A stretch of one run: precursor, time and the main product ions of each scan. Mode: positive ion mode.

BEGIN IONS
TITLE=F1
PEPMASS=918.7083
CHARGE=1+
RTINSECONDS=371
495.2654 100
439.2017 64
551.3272 51
383.1401 39
607.3938 26
327.0788 19
223.1262 7
373.4009 4
388.8503 4
100.0705 4
END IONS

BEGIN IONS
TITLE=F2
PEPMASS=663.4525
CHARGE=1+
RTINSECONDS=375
495.2651 100
439.2025 71
383.1400 54
327.0775 42
551.3276 34
57.0705 25
607.3903 7
END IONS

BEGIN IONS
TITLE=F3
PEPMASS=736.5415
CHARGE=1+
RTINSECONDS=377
74.0969 100
495.2648 15
57.0705 14
439.2027 10
551.3276 7
383.1396 6
607.3906 4
END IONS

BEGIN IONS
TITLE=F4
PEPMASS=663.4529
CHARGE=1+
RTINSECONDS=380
495.2651 100
439.2028 69
383.1400 61
327.0777 47
551.3278 36
57.0705 28
607.3886 9
251.0458 5
55.0281 4
END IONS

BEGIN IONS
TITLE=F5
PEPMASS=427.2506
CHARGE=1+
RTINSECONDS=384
229.0012 100
214.9858 69
427.2517 44
213.0064 32
197.0111 25
232.9964 22
247.0123 22
265.0739 22
281.0695 20
198.9907 19
297.0633 16
230.9794 13
248.9895 8
279.0902 7
END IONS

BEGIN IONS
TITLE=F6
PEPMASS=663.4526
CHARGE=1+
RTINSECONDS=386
495.2652 100
439.2019 62
383.1407 56
551.3290 37
327.0776 34
57.0706 25
303.3437 9
607.3840 8
618.8218 7
55.0283 7
522.3442 6
425.4766 6
239.0411 6
448.0076 6
END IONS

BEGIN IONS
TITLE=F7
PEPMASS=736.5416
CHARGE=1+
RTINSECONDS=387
74.0969 100
57.0705 14
495.2658 11
439.2032 7
383.1378 5
551.3234 5
END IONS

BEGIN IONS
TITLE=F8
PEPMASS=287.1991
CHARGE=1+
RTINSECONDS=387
74.0969 100
57.0705 11
108.0848 5
END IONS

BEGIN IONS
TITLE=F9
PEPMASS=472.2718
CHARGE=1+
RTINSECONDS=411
74.0970 100
219.2528 29
219.2803 11
53.9801 5
END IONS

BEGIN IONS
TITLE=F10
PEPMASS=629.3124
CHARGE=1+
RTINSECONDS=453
74.0969 100
259.1676 14
END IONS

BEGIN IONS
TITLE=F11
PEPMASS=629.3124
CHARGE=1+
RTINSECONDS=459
74.0970 100
259.1682 13
87.8957 4
193.9880 4
END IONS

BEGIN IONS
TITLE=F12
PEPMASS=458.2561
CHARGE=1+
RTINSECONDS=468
74.0970 100
303.3368 9
115.1509 6
121.8305 6
172.0230 5
253.2389 5
273.1646 5
200.9648 4
END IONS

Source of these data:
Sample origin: Pseudomonas donghuensis
Instrument: Q Exactive HF
Run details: strain: SVBP6; genotype: wild type
Data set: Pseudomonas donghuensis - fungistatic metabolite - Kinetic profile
